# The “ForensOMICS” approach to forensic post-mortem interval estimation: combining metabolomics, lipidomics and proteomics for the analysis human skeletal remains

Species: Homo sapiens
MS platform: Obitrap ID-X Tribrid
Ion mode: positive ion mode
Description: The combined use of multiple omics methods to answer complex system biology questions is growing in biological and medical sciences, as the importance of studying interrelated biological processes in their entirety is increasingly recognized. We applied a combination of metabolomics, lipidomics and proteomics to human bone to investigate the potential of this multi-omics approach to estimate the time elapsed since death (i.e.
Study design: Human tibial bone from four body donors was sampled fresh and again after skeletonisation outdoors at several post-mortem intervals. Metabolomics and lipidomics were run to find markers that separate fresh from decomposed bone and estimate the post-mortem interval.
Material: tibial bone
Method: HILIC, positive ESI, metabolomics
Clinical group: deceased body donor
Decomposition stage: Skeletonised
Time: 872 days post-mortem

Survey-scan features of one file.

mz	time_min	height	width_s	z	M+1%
533.716	8.20	4.4e4	7	-	-
732.934	8.20	4.3e4	8	-	-
681.410	8.20	4.2e4	10	-	-
594.743	8.20	4.0e4	5	-	-
365.157	8.21	1.3e5	11	-	-
242.149	8.21	8.8e4	5	-	-
510.782	8.21	6.0e4	4	-	-
626.420	8.21	4.2e4	11	-	-
264.844	8.23	4.0e4	4	-	-
258.899	8.24	7.1e4	5	-	-
427.197	8.24	4.7e4	3	-	-
172.144	8.24	4.5e4	4	-	-
141.958	8.25	1.4e5	3	-	-
139.987	8.25	9.4e4	10	-	-
182.985	8.25	6.3e4	5	-	-
410.203	8.25	4.5e4	6	-	-
186.112	8.26	1.8e5	5	-	-
242.925	8.26	4.2e4	9	-	-
491.875	8.26	3.9e4	7	-	-
203.138	8.28	9.1e4	5	-	-
505.890	8.28	5.6e4	6	-	-
577.742	8.28	5.3e4	9	-	-
523.000	8.28	4.6e4	11	3	103
130.159	8.29	5.0e5	24	-	-
659.480	8.29	3.5e5	6	2	77
703.506	8.29	3.5e5	5	2	52
747.532	8.29	3.4e5	4	2	61
725.519	8.29	3.2e5	5	-	-
681.493	8.29	3.1e5	25	1	45
637.467	8.29	2.9e5	9	2	82
476.306	8.29	2.4e5	31	-	-
549.415	8.29	2.3e5	20	2	43
388.254	8.29	2.3e5	8	1	19
615.955	8.29	2.0e5	7	-	-
432.280	8.29	2.0e5	8	-	-
711.503	8.29	1.9e5	3	2	56
769.545	8.29	1.9e5	7	2	90
667.477	8.29	1.9e5	14	1	34
645.464	8.29	1.8e5	5	1	21
623.451	8.29	1.6e5	22	2	84
593.942	8.29	1.6e5	24	2	48
792.059	8.29	1.6e5	7	-	-
733.516	8.29	1.6e5	6	2	57
328.232	8.29	1.5e5	4	-	-
689.992	8.29	1.4e5	7	-	-
344.227	8.29	1.4e5	41	-	-
557.412	8.29	1.3e5	7	-	-
813.571	8.29	1.2e5	5	2	86
835.584	8.29	1.1e5	4	2	82
372.259	8.29	1.0e5	30	-	-
535.399	8.29	1.0e5	9	-	-
416.285	8.29	1.0e5	4	-	-
601.940	8.29	1.0e5	5	-	-
860.665	8.29	8.8e4	4	-	-
527.903	8.29	8.7e4	8	-	-
579.927	8.29	8.7e4	23	-	-
756.031	8.29	8.4e4	5	2	50
481.240	8.29	8.0e4	5	-	-
621.392	8.29	7.9e4	6	-	-
857.597	8.29	7.4e4	7	-	-
491.373	8.29	7.3e4	4	-	-
460.311	8.29	7.3e4	4	-	-
513.887	8.29	7.1e4	8	-	-
992.743	8.29	6.8e4	5	-	-
240.180	8.29	6.7e4	3	-	-
800.057	8.29	6.6e4	4	-	-
563.402	8.29	6.3e4	3	3	63
483.376	8.29	6.2e4	4	-	-
816.639	8.29	6.2e4	4	-	-
772.612	8.29	6.2e4	4	-	-
709.945	8.29	6.1e4	6	-	-
705.010	8.29	6.1e4	5	-	-
504.337	8.29	5.9e4	2	-	-
740.462	8.29	5.6e4	5	1	49
920.685	8.29	5.3e4	2	-	-
721.505	8.29	5.2e4	4	-	-
629.469	8.29	5.0e4	5	2	77
696.436	8.29	4.9e4	7	-	-
585.443	8.29	4.8e4	4	-	-
880.613	8.29	4.8e4	3	-	-
557.292	8.29	4.7e4	3	-	-
673.495	8.29	4.6e4	2	-	-
832.634	8.29	4.3e4	3	1	46
771.049	8.29	4.3e4	4	-	-
526.430	8.29	4.2e4	4	-	-
824.036	8.29	4.2e4	3	-	-
596.711	8.29	4.2e4	5	3	57
636.778	8.29	4.1e4	4	-	-
169.169	8.29	4.0e4	3	-	-
727.023	8.29	4.0e4	3	-	-
607.457	8.29	3.9e4	6	-	-
552.482	8.29	3.9e4	4	-	-
570.456	8.29	3.8e4	2	-	-
186.123	8.30	1.1e5	5	-	-
593.441	8.32	3.1e5	7	-	-
615.453	8.32	2.7e5	9	1	26
681.994	8.32	2.6e5	8	1	13
184.985	8.32	2.2e5	10	-	-
791.558	8.32	1.6e5	4	-	-
689.490	8.32	1.5e5	23	1	28
527.401	8.32	1.4e5	23	-	-
564.357	8.32	1.2e5	21	-	-
130.086	8.32	1.1e5	4	-	-
505.389	8.32	1.0e5	12	-	-
652.410	8.32	1.0e5	5	1	32
638.470	8.32	1.0e5	7	-	-
726.523	8.32	9.8e4	4	-	-
770.548	8.32	8.5e4	9	-	-
755.529	8.32	8.1e4	6	-	-
748.535	8.32	7.6e4	7	-	-
643.405	8.32	7.4e4	5	2	76
284.206	8.32	7.3e4	5	-	-
143.959	8.32	7.3e4	6	-	-
494.811	8.32	7.3e4	4	-	-
186.980	8.32	7.1e4	11	-	-
778.044	8.32	6.2e4	4	-	-
578.077	8.32	6.1e4	3	-	-
753.470	8.32	6.1e4	5	2	57
731.457	8.32	6.1e4	4	-	-
557.913	8.32	5.6e4	9	-	-
858.098	8.32	5.6e4	6	-	-
229.154	8.32	5.2e4	4	-	-
621.893	8.32	5.0e4	5	-	-
433.283	8.32	4.9e4	5	-	-
599.378	8.32	4.8e4	6	-	-
477.309	8.32	4.5e4	4	-	-
775.483	8.32	4.3e4	7	-	-
567.026	8.32	4.3e4	6	-	-
538.010	8.32	4.1e4	5	-	-
470.811	8.32	4.0e4	2	-	-
571.427	8.33	2.3e5	8	2	79
286.175	8.33	1.9e5	4	1	13
520.331	8.33	1.7e5	24	-	-
601.438	8.33	1.5e5	10	-	-
579.425	8.33	1.1e5	7	1	38
608.384	8.33	1.1e5	9	1	24
645.966	8.33	8.4e4	29	-	-
948.717	8.33	7.4e4	3	1	52
709.444	8.33	6.7e4	6	-	-
493.650	8.33	5.5e4	4	-	-
552.685	8.33	5.1e4	3	-	-
814.574	8.33	4.1e4	5	-	-
329.145	8.33	4.0e4	2	-	-
684.560	8.33	3.8e4	5	-	-
126.054	8.35	3.3e5	7	1	15
667.979	8.35	1.2e5	24	-	-
306.892	8.35	1.0e5	8	-	-
537.675	8.35	9.9e4	5	-	-
279.231	8.35	9.5e4	4	-	-
141.983	8.35	5.8e4	3	-	-
144.593	8.36	1.4e5	3	-	-
143.612	8.36	1.1e5	6	-	-
186.148	8.36	9.1e4	6	-	-
117.102	8.36	6.8e4	4	-	-
145.108	8.37	4.2e5	2	-	-
145.098	8.37	4.1e5	2	-	-
309.177	8.37	4.1e5	4	-	-
182.057	8.37	2.8e5	3	-	-
143.615	8.37	2.5e5	2	-	-
144.590	8.37	2.4e5	3	-	-
117.138	8.37	1.9e5	4	-	-
173.459	8.37	1.6e5	3	-	-
660.483	8.37	1.1e5	11	-	-
139.123	8.37	1.0e5	4	-	-
303.883	8.37	1.0e5	8	-	-
201.240	8.37	7.6e4	4	-	-
563.067	8.37	7.6e4	5	-	-
665.418	8.37	7.3e4	12	-	-
552.350	8.37	7.0e4	11	-	-
102.127	8.37	6.5e4	4	-	-
103.955	8.37	3.9e4	6	-	-
345.212	8.38	5.8e4	6	-	-
300.201	8.39	5.5e4	14	-	-
144.124	8.39	3.0e5	5	-	-
144.115	8.39	9.9e4	6	-	-
814.073	8.39	7.5e4	12	-	-
327.200	8.39	6.6e4	21	-	-
133.105	8.39	5.8e4	2	-	-
775.984	8.39	4.8e4	3	-	-
581.701	8.39	3.9e4	9	-	-
144.080	8.40	1.9e5	3	-	-
836.087	8.40	4.5e4	5	-	-
857.597	8.40	4.3e4	26	2	125
753.470	8.41	4.8e4	6	-	-
118.100	8.41	4.0e4	5	-	-
261.180	8.42	1.7e5	3	-	-
704.007	8.42	1.6e5	33	-	-
769.545	8.42	1.5e5	13	-	-
283.162	8.42	1.3e5	3	-	-
711.503	8.42	1.2e5	14	2	75
601.940	8.42	9.5e4	23	-	-
549.916	8.42	9.0e4	29	-	-
726.522	8.42	8.9e4	12	-	-
734.018	8.42	8.2e4	21	-	-
756.031	8.42	7.8e4	10	-	-
621.391	8.42	6.5e4	12	-	-
435.223	8.42	6.0e4	3	-	-
696.436	8.42	5.8e4	31	-	-
557.913	8.42	5.7e4	6	-	-
505.890	8.42	5.7e4	3	-	-
304.299	8.42	5.4e4	16	-	-
816.638	8.42	5.1e4	12	-	-
497.235	8.42	4.9e4	8	-	-
821.569	8.42	4.7e4	13	-	-
572.431	8.42	4.6e4	3	-	-
778.044	8.42	4.5e4	10	-	-
521.335	8.42	4.3e4	11	-	-
523.000	8.42	4.2e4	14	-	-
535.901	8.42	4.2e4	13	-	-
728.586	8.42	4.0e4	12	-	-
552.685	8.42	3.8e4	6	-	-
130.159	8.43	3.0e5	3	-	-
441.209	8.43	1.3e5	4	-	-
156.042	8.43	6.7e4	3	-	-
477.309	8.43	4.6e4	33	-	-
463.191	8.43	4.2e4	4	-	-
646.467	8.43	4.0e4	6	-	-
140.068	8.44	2.8e5	3	1	7
257.146	8.44	1.1e5	3	-	-
235.164	8.44	1.1e5	3	-	-
118.448	8.44	9.1e4	3	-	-
117.725	8.44	9.0e4	3	-	-
176.139	8.44	8.5e4	5	-	-
813.571	8.45	9.0e4	15	1	47
535.399	8.45	6.6e4	32	1	30
508.325	8.45	4.6e4	6	-	-
140.995	8.45	4.4e4	6	-	-
533.717	8.45	4.0e4	7	-	-
726.021	8.46	1.9e5	13	-	-
770.046	8.46	1.5e5	14	-	-
645.464	8.46	1.3e5	14	-	-
130.086	8.46	1.3e5	5	-	-
579.425	8.46	1.1e5	23	-	-
791.558	8.46	1.0e5	22	-	-
527.903	8.46	9.4e4	11	-	-
835.584	8.46	8.1e4	8	1	43
638.470	8.46	7.7e4	24	-	-
416.285	8.46	6.8e4	11	-	-
748.535	8.46	6.3e4	14	-	-
731.457	8.46	5.3e4	30	-	-
602.442	8.46	4.6e4	6	-	-
651.984	8.46	4.5e4	6	-	-
904.691	8.46	4.4e4	33	-	-
665.919	8.46	4.4e4	14	-	-
567.026	8.46	4.2e4	8	-	-
712.507	8.46	4.1e4	9	-	-
578.077	8.46	4.0e4	5	-	-
621.893	8.46	3.9e4	6	-	-
599.880	8.46	3.8e4	10	-	-
687.431	8.48	5.1e4	16	-	-
200.114	8.48	5.0e4	3	-	-
616.457	8.49	6.3e4	13	-	-
548.727	8.49	6.0e4	8	-	-
513.386	8.49	5.6e4	24	-	-
799.556	8.49	5.2e4	11	-	-
577.365	8.49	5.1e4	9	2	55
860.664	8.49	4.7e4	31	-	-
876.660	8.49	4.1e4	6	-	-
772.612	8.49	4.0e4	31	1	47
557.412	8.50	7.4e4	31	-	-
550.418	8.50	4.1e4	11	-	-
152.070	8.51	1.1e5	5	-	-
599.378	8.51	4.5e4	15	-	-
126.054	8.53	1.9e5	6	-	-
652.410	8.53	6.8e4	32	-	-
200.139	8.54	3.8e4	4	-	-
682.496	8.55	6.0e4	33	-	-
643.404	8.55	4.8e4	22	-	-
609.298	8.56	3.9e4	5	-	-
345.144	8.58	1.1e5	5	-	-
143.081	8.58	8.2e4	4	-	-
538.261	8.58	3.8e4	5	-	-
125.986	8.59	1.1e5	34	-	-
132.076	8.59	8.5e4	4	-	-
215.138	8.60	5.8e4	5	-	-
126.055	8.61	2.2e5	5	-	-
104.070	8.61	8.0e4	3	-	-
173.460	8.61	7.0e4	2	-	-
342.212	8.63	3.8e4	8	-	-
303.883	8.65	5.8e4	5	-	-
229.154	8.66	2.7e5	14	1	16
189.123	8.66	1.3e5	7	-	-
130.159	8.67	3.7e5	30	-	-
145.097	8.67	2.7e5	29	-	-
303.154	8.67	2.6e5	4	1	14
111.091	8.67	8.7e4	35	-	-
192.138	8.67	8.0e4	26	-	-
173.459	8.67	7.7e4	2	-	-
240.180	8.67	7.2e4	5	-	-
491.373	8.67	6.9e4	3	-	-
460.311	8.67	6.7e4	11	-	-
709.444	8.67	6.2e4	19	-	-
687.932	8.67	5.3e4	19	-	-
727.024	8.67	4.3e4	4	-	-
483.376	8.67	4.3e4	19	-	-
534.051	8.67	3.9e4	4	-	-
385.172	8.70	1.3e5	4	1	22
143.996	8.70	4.4e4	23	-	-
241.154	8.71	7.1e4	6	-	-
126.055	8.73	2.8e5	11	-	-
320.171	8.73	9.2e4	3	-	-
308.071	8.73	8.5e4	3	-	-
113.107	8.73	8.4e4	7	-	-
115.086	8.73	8.2e4	4	-	-
286.089	8.73	4.5e4	3	-	-
328.196	8.73	4.3e4	4	-	-
383.229	8.74	5.8e4	6	1	22
624.454	8.74	3.9e4	31	-	-
777.542	8.75	5.5e4	10	-	-
433.283	8.75	4.4e4	11	-	-
146.128	8.76	7.5e4	5	-	-
129.102	8.76	5.2e4	5	-	-
138.055	8.78	1.2e5	4	-	-
173.461	8.79	6.8e4	3	-	-
166.974	8.79	5.9e4	4	-	-
400.182	8.79	5.3e4	4	-	-
175.118	8.79	4.7e4	4	-	-
792.561	8.79	4.7e4	18	-	-
567.360	8.79	4.6e4	5	-	-
257.160	8.79	3.8e4	5	-	-
284.206	8.81	6.8e4	31	-	-
260.160	8.82	3.9e4	4	-	-
242.149	8.83	4.8e4	5	-	-
228.145	8.86	4.0e4	4	-	-
272.160	8.88	1.5e5	4	1	13
223.107	8.88	8.3e4	5	-	-
548.392	8.88	6.6e4	5	-	-
353.868	8.88	4.2e4	7	-	-
293.221	8.89	4.1e4	4	-	-
279.142	8.89	3.9e4	5	-	-
288.921	8.90	1.4e5	8	-	-
216.922	8.90	1.2e5	9	-	-
220.934	8.90	5.1e4	25	-	-
218.919	8.90	3.9e4	5	-	-
356.909	8.90	3.8e4	7	-	-
281.904	8.91	2.8e5	3	-	-
417.878	8.91	2.2e5	2	-	-
349.891	8.91	2.0e5	2	-	-
553.852	8.91	1.6e5	3	-	-
420.884	8.91	1.0e5	3	-	-
621.840	8.91	1.0e5	4	-	-
306.893	8.91	8.8e4	3	-	-
485.866	8.91	6.7e4	2	-	-
556.858	8.91	6.5e4	3	-	-
534.805	8.91	6.1e4	2	-	-
352.897	8.91	5.3e4	4	-	-
424.896	8.91	5.2e4	3	-	-
442.869	8.91	4.7e4	2	-	-
492.883	8.91	4.5e4	3	-	-
560.870	8.91	4.1e4	2	-	-
608.875	8.92	8.3e4	4	-	-
488.871	8.92	7.1e4	3	-	-
624.845	8.92	6.8e4	3	-	-
757.813	8.92	6.6e4	4	-	-
692.833	8.92	6.3e4	3	-	-
760.819	8.92	5.8e4	4	-	-
828.807	8.92	5.5e4	4	-	-
689.826	8.92	4.9e4	4	-	-
964.781	8.92	4.7e4	2	-	-
402.234	8.92	4.4e4	4	-	-
896.794	8.93	4.1e4	4	-	-
901.808	8.93	4.0e4	3	-	-
935.801	8.93	4.0e4	4	-	-
173.461	8.94	7.8e4	7	-	-
216.145	8.95	2.9e5	3	1	7
299.182	8.95	2.0e5	5	1	14
167.079	8.95	1.6e5	6	-	-
771.350	8.95	1.3e5	5	-	-
349.183	8.95	1.1e5	9	-	-
217.104	8.95	1.1e5	7	-	-
437.235	8.95	1.0e5	8	1	21
305.156	8.95	8.7e4	8	1	21
261.130	8.95	8.3e4	9	1	14
908.827	8.95	5.4e4	7	-	-
131.081	8.95	4.9e4	5	-	-
447.292	8.95	3.8e4	7	-	-
736.855	8.96	2.4e5	6	1	16
941.318	8.96	1.7e5	6	1	15
309.152	8.96	1.1e5	3	-	-
173.078	8.96	7.8e4	6	-	-
287.182	8.96	6.9e4	3	-	-
840.840	8.96	6.6e4	6	-	-
477.242	8.96	6.2e4	3	-	-
205.069	8.96	5.7e4	3	-	-
804.842	8.97	4.3e5	6	1	11
839.337	8.97	1.4e5	6	2	153
873.331	8.97	1.4e5	6	1	15
805.344	8.97	1.2e5	6	1	15
280.126	8.97	5.5e4	3	-	-
668.868	8.97	5.1e4	6	-	-
489.242	8.97	4.0e4	3	-	-
975.312	8.98	1.9e5	6	1	18
907.324	8.98	1.8e5	5	2	111
393.209	8.98	1.1e5	7	1	19
481.261	8.98	8.9e4	6	1	27
140.068	8.98	7.9e4	4	-	-
525.287	8.98	7.6e4	5	-	-
737.357	8.98	7.0e4	6	-	-
489.206	8.98	6.1e4	3	1	31
357.153	8.98	6.0e4	3	-	-
